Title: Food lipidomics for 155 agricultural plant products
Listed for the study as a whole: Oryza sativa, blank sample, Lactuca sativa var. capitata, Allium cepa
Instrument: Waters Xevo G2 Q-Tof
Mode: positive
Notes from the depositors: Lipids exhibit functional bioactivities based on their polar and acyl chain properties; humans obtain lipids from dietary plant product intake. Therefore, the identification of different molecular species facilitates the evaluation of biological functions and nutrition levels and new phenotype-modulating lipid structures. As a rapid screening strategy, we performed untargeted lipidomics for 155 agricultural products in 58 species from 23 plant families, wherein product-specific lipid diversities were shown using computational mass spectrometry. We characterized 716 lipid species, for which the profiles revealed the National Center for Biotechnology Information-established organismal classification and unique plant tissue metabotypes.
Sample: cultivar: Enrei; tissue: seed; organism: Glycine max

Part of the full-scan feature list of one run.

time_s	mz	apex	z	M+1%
699	874.7902	1.2e3	-	-
699	1040.9585	9.8e2	-	-
700	400.3425	8.0e2	-	-
700	901.8004	8.1e2	-	-
700	449.3242	6.0e2	-	-
700	901.8121	9.9e2	-	-
700	876.7752	5.6e2	-	-
700	229.1428	1.1e3	-	-
700	293.1995	6.6e2	-	-
700	897.7785	6.4e2	-	-
700	155.1077	5.7e2	-	-
701	227.1297	1.2e3	-	-
701	421.3270	7.5e2	-	-
701	139.0452	6.1e2	-	-
701	257.1379	5.5e2	-	-
701	1029.9613	1.5e3	1	40
701	413.2652	7.0e2	-	-
701	903.8085	7.2e2	-	-
701	399.3446	1.2e3	-	-
701	309.2317	6.8e2	-	-
702	185.1201	9.0e2	-	-
702	279.1596	2.1e3	-	-
702	251.1856	1.9e3	-	-
702	371.3159	8.7e2	-	-
702	190.9600	1.4e3	-	-
702	167.1097	8.6e2	-	-
702	229.2012	7.8e2	-	-
702	123.0799	6.9e2	-	-
702	897.7532	6.1e2	-	-
703	195.1238	7.1e2	-	-
703	253.1415	6.2e2	-	-
703	441.2915	5.6e2	-	-
703	1003.9525	1.9e3	-	-
703	188.9576	1.9e3	-	-
703	1029.9526	1.3e3	1	54
703	875.7668	8.9e2	-	-
703	876.7887	8.3e2	-	-
703	1032.9469	6.0e2	-	-
703	283.1542	6.4e2	-	-
703	128.1091	5.6e2	-	-
704	1028.9562	2.1e3	-	-
704	129.1033	1.5e3	-	-
704	371.3132	1.0e3	-	-
704	169.0865	9.9e2	-	-
704	237.1647	7.0e2	-	-
704	156.1125	5.7e2	-	-
704	117.0918	5.6e2	-	-
704	899.7861	9.2e2	-	-
704	901.8235	8.8e2	-	-
704	213.1141	5.7e2	-	-
705	894.7541	8.6e2	-	-
705	150.0271	5.6e2	-	-
706	171.1413	8.8e2	-	-
706	130.0493	6.5e2	-	-
706	428.3841	6.4e2	-	-
707	1032.9647	2.0e3	-	-
707	874.7819	1.8e3	-	-
707	872.7648	1.2e3	-	-
707	897.7732	1.1e3	-	-
707	877.8072	7.7e2	-	-
707	904.8198	5.9e2	-	-
707	1005.9755	7.7e2	-	-
707	171.1008	6.1e2	-	-
708	995.8941	2.2e3	-	-
708	318.1933	6.2e2	-	-
708	875.8014	5.5e2	-	-
708	993.9330	1.3e3	-	-
708	903.8225	1.2e3	-	-
708	1033.9756	7.9e2	-	-
709	1011.8721	1.3e3	1	56
709	899.8024	9.8e2	-	-
709	169.0823	7.1e2	-	-
709	996.8994	1.7e3	-	-
709	428.3718	8.1e2	-	-
709	183.1018	7.9e2	-	-
710	444.4015	1.2e3	-	-
710	327.0009	6.3e2	-	-
711	901.7968	1.2e3	-	-
711	444.4099	5.7e2	-	-
712	193.1443	9.5e2	-	-
713	714.5120	6.3e2	-	-
715	1057.9813	2.1e3	1	73
715	449.3406	9.6e2	1	27
715	251.1851	2.2e3	-	-
715	1022.9042	1.8e3	-	-
715	413.2695	7.3e2	-	-
716	149.0228	2.1e3	-	-
716	896.7660	1.5e3	-	-
716	187.1275	6.9e2	-	-
716	213.1475	5.5e2	-	-
717	279.1580	1.8e3	-	-
717	1045.9985	6.8e2	-	-
717	157.0847	6.6e2	-	-
717	185.1178	5.7e2	-	-
718	872.7789	8.7e2	-	-
718	449.3553	6.5e2	-	-
718	901.7901	6.0e2	-	-
718	399.3454	1.2e3	-	-
719	903.8158	1.1e3	-	-
719	877.8113	6.3e2	-	-
719	157.0863	5.9e2	-	-
719	167.0345	6.7e2	-	-
719	239.1289	6.6e2	-	-
719	1059.9933	6.6e2	-	-
720	123.0812	6.6e2	-	-
720	217.1057	6.3e2	-	-
720	171.1316	5.6e2	-	-
720	193.1422	1.0e3	-	-
720	371.3169	8.5e2	1	28
720	255.1592	7.6e2	-	-
720	1030.9728	5.9e2	-	-
720	901.8174	1.7e3	-	-
720	876.8084	9.1e2	-	-
720	1057.9818	6.3e2	-	-
720	413.2754	5.7e2	-	-
721	877.7887	1.1e3	-	-
721	904.8411	8.7e2	-	-
721	449.3426	8.2e2	-	-
721	485.4263	5.7e2	-	-
721	399.3485	1.1e3	-	-
721	897.7809	1.0e3	-	-
721	444.4056	7.5e2	-	-
721	421.3346	5.7e2	-	-
721	119.0867	5.6e2	-	-
721	393.2960	5.8e2	-	-
722	876.7953	1.6e3	-	-
722	237.1703	5.9e2	-	-
722	227.1270	9.3e2	1	16
722	211.1322	9.0e2	-	-
722	894.7454	9.0e2	-	-
722	903.8253	8.3e2	-	-
722	444.3990	6.6e2	-	-
722	185.1145	6.0e2	-	-
722	207.1600	5.7e2	-	-
722	875.7755	1.6e3	-	-
722	428.3810	8.6e2	-	-
722	101.0595	6.2e2	-	-
722	372.3143	5.5e2	-	-
723	155.1057	6.2e2	-	-
723	179.1067	8.7e2	-	-
723	201.1121	7.5e2	-	-
723	338.3455	6.1e2	-	-
723	449.3356	7.6e2	-	-
723	205.0798	5.6e2	-	-
723	1042.9758	1.2e3	1	81
723	901.7939	1.1e3	-	-
723	413.2650	7.7e2	-	-
723	166.9577	7.2e2	-	-
723	850.7868	5.8e2	-	-
724	193.1464	1.2e3	-	-
724	848.7778	6.1e2	-	-
724	715.4977	5.6e2	-	-
724	169.0859	1.1e3	-	-
724	903.8162	1.0e3	1	81
724	167.1055	6.4e2	-	-
724	117.0917	6.1e2	-	-
724	517.3035	7.4e2	-	-
724	130.1606	6.7e2	-	-
724	255.1552	6.2e2	-	-
724	1005.9467	5.7e2	-	-
724	1197.1175	1.2e3	-	-
724	1018.9747	5.6e2	-	-
725	902.8141	2.1e3	-	-
725	872.7678	1.8e3	1	65
725	251.1836	1.5e3	-	-
725	239.1324	8.6e2	-	-
725	900.7843	1.4e3	-	-
725	151.0988	1.0e3	-	-
725	293.1849	6.8e2	-	-
725	243.1241	6.7e2	-	-
725	433.3274	6.0e2	-	-
726	183.1016	1.1e3	-	-
726	187.1280	1.0e3	-	-
726	1005.9677	1.0e3	-	-
726	1043.9697	1.1e3	-	-
726	444.4005	9.8e2	-	-
726	187.0940	7.0e2	-	-
726	185.1156	6.2e2	-	-
727	211.0955	6.1e2	-	-
727	195.1220	6.9e2	-	-
727	293.1691	6.5e2	-	-
727	171.1003	5.7e2	-	-
727	251.1823	1.8e3	-	-
727	1042.9792	1.3e3	-	-
727	1005.9333	1.1e3	-	-
727	875.7688	7.5e2	-	-
727	139.0459	5.6e2	-	-
728	237.1693	6.4e2	-	-
728	197.1544	5.6e2	-	-
728	413.2666	6.2e2	-	-
728	226.1773	6.0e2	-	-
728	420.3191	1.6e3	-	-
728	449.3318	8.9e2	-	-
729	1045.9879	6.0e2	-	-
729	244.1533	5.7e2	-	-
729	1004.9630	1.9e3	-	-
729	872.7745	1.8e3	-	-
729	901.7996	1.7e3	-	-
729	897.7738	1.3e3	-	-
729	201.1086	5.8e2	-	-
729	384.3454	5.6e2	-	-
729	199.1666	5.5e2	-	-
729	876.8064	1.1e3	-	-
729	875.7892	6.3e2	-	-
730	1004.9558	1.9e3	-	-
730	371.3170	1.6e3	-	-
730	151.0959	1.3e3	-	-
730	872.7619	9.7e2	-	-
730	227.1273	1.2e3	-	-
730	255.1581	7.8e2	-	-
730	130.1552	7.8e2	-	-
730	237.1651	6.6e2	-	-
731	477.3634	7.3e2	-	-
731	128.1062	6.3e2	-	-
731	251.1851	1.9e3	-	-
731	167.1085	6.4e2	-	-
731	1005.9594	1.6e3	-	-
731	1030.9767	1.2e3	-	-
731	876.7809	6.6e2	-	-
731	114.0911	5.5e2	-	-
732	155.1087	5.5e2	-	-
732	193.1481	1.0e3	-	-
732	213.1094	6.1e2	-	-
732	897.7827	1.2e3	-	-
732	219.1713	9.3e2	-	-
732	207.1537	6.2e2	-	-
732	267.1557	5.7e2	-	-
733	413.2674	9.2e2	-	-
733	141.0892	5.6e2	-	-
733	201.1088	7.4e2	-	-
733	449.3280	6.3e2	-	-
733	257.1423	5.8e2	-	-
733	399.3447	1.8e3	1	16
733	873.7876	7.8e2	-	-
733	164.9581	6.3e2	-	-
733	267.1632	6.1e2	-	-
733	153.0912	5.6e2	-	-
734	898.7928	1.9e3	-	-
734	874.7815	1.2e3	-	-
734	102.0919	7.0e2	-	-
734	876.8002	2.2e3	1	33
734	872.7699	2.1e3	1	37
734	899.7854	1.8e3	-	-
734	898.7584	1.5e3	-	-
734	875.7852	1.2e3	-	-
734	894.7500	1.1e3	-	-
734	903.8327	1.0e3	1	77
734	895.7365	6.7e2	-	-
734	796.7414	5.7e2	-	-
734	901.8132	1.5e3	-	-
734	237.1670	9.3e2	-	-
734	155.1034	7.9e2	-	-
734	217.1067	6.1e2	-	-
734	111.0909	5.8e2	-	-
734	171.1160	5.6e2	-	-
735	195.1199	6.7e2	-	-
735	874.7886	6.6e2	-	-
735	422.3213	5.9e2	-	-
735	169.0861	1.2e3	-	-
735	207.1614	8.2e2	-	-
735	213.1458	5.8e2	-	-
736	1030.9796	1.7e3	1	56
736	1004.9393	6.7e2	-	-
736	1035.9185	6.8e2	-	-
736	261.1437	6.1e2	-	-
736	310.2299	6.0e2	-	-
736	1031.9609	8.9e2	-	-
736	141.0895	6.1e2	-	-
737	157.0910	6.4e2	-	-
737	690.5066	6.2e2	-	-
737	898.7830	1.6e3	-	-
737	183.1041	7.0e2	-	-
737	874.7794	9.3e2	-	-
737	900.7654	7.2e2	-	-
737	420.3212	1.4e3	-	-
737	371.3151	1.0e3	-	-
737	444.4099	8.0e2	-	-
737	477.3656	6.6e2	-	-
738	171.1488	1.3e3	-	-
738	450.3423	9.0e2	-	-
738	899.7789	8.4e2	-	-
738	226.1771	5.7e2	-	-
738	201.1134	5.7e2	-	-
738	427.3758	2.1e3	-	-
738	896.7882	6.2e2	-	-
738	714.5013	8.9e2	-	-
738	478.3682	7.6e2	-	-
738	897.7578	6.1e2	-	-
738	155.1062	5.5e2	-	-
739	207.1589	7.2e2	-	-
739	260.1456	7.7e2	-	-
739	1030.9674	9.4e2	-	-
739	872.7626	1.2e3	-	-
739	901.7954	9.6e2	-	-
740	399.3477	1.4e3	-	-
740	279.1591	1.9e3	-	-
740	877.7957	5.6e2	-	-
740	205.0854	8.5e2	-	-
740	207.1554	6.4e2	-	-
741	901.8104	1.5e3	-	-
741	874.8015	1.4e3	-	-
741	900.7854	1.6e3	-	-
741	183.0987	1.3e3	-	-
741	193.1431	1.3e3	-	-
741	293.1907	7.4e2	-	-
741	188.9571	2.0e3	-	-
741	420.3172	1.8e3	-	-
741	253.1434	6.3e2	-	-
741	444.4053	8.0e2	-	-
742	413.2577	9.4e2	-	-
742	872.7881	8.4e2	-	-
742	279.1588	2.0e3	-	-
742	875.7888	8.7e2	-	-
742	139.0466	6.2e2	-	-
743	171.1462	9.0e2	-	-
743	309.2269	7.1e2	-	-
743	903.8039	6.4e2	-	-
743	413.2722	5.8e2	-	-
743	185.1182	6.7e2	-	-
743	901.8107	5.9e2	-	-
743	149.9307	2.2e3	-	-
743	293.1981	6.8e2	-	-
744	874.7822	1.4e3	-	-
744	903.8249	8.4e2	-	-
744	444.4002	6.5e2	-	-
744	213.1116	5.8e2	-	-
745	877.7890	7.8e2	-	-
745	156.1090	7.0e2	-	-
745	151.1000	7.7e2	-	-
745	229.1462	5.8e2	-	-
745	371.3077	8.6e2	-	-
745	338.3391	6.4e2	-	-
745	293.1808	6.1e2	-	-
746	183.1042	8.5e2	-	-
746	197.1182	7.4e2	-	-
746	427.3737	2.1e3	-	-
746	255.1527	8.7e2	-	-
746	187.0923	6.3e2	-	-
746	896.7641	2.0e3	1	35
746	872.7653	1.3e3	1	47
746	413.2640	1.2e3	-	-
746	873.7471	5.9e2	-	-
746	392.2902	2.1e3	-	-
746	253.1412	6.9e2	-	-
746	229.1999	5.7e2	-	-
746	223.1281	5.7e2	-	-
747	114.0911	6.9e2	-	-
747	156.1134	8.0e2	-	-
747	690.5068	6.6e2	-	-
747	141.0926	6.4e2	-	-
747	201.1115	6.7e2	-	-
747	229.1424	5.8e2	-	-
747	428.3767	5.8e2	-	-
747	477.3704	5.7e2	-	-
747	117.0908	5.5e2	-	-
747	151.0968	9.2e2	-	-
747	898.7968	8.4e2	-	-
747	139.0472	6.7e2	-	-
748	171.1533	1.4e3	-	-
748	195.1214	1.0e3	-	-
748	111.0911	6.5e2	-	-
748	400.3546	6.1e2	-	-
748	167.0346	5.8e2	-	-
748	237.1792	8.1e2	-	-
748	433.3260	6.9e2	-	-
748	449.3420	9.6e2	-	-
749	901.7976	1.2e3	-	-
749	1018.9693	1.1e3	-	-
749	897.7679	9.5e2	-	-
749	195.1372	7.4e2	-	-
749	309.2232	7.4e2	-	-
749	875.7903	7.2e2	-	-
749	293.1962	5.6e2	-	-
749	872.7925	7.1e2	-	-
749	904.8113	7.1e2	-	-
749	877.8082	5.8e2	-	-
749	188.9598	1.7e3	-	-
749	327.0735	6.5e2	-	-
749	171.1311	6.3e2	-	-
750	185.1171	6.3e2	-	-
750	873.7713	1.1e3	-	-
750	371.3138	9.9e2	-	-
750	225.1113	6.4e2	-	-
751	213.1132	7.0e2	-	-
751	171.1522	6.9e2	-	-
751	228.1948	2.2e3	-	-
751	171.1403	9.3e2	-	-
751	267.1354	6.2e2	-	-
751	151.0995	6.7e2	-	-
752	193.1458	9.6e2	-	-
752	199.1703	5.6e2	-	-
752	1018.9925	1.0e3	-	-
752	904.8260	5.9e2	-	-
752	251.1822	1.9e3	-	-
752	117.0906	8.1e2	-	-
752	371.3117	7.7e2	-	-
752	433.3224	6.4e2	-	-
752	207.1583	5.6e2	-	-
752	900.7922	1.4e3	-	-
752	101.0586	7.5e2	-	-
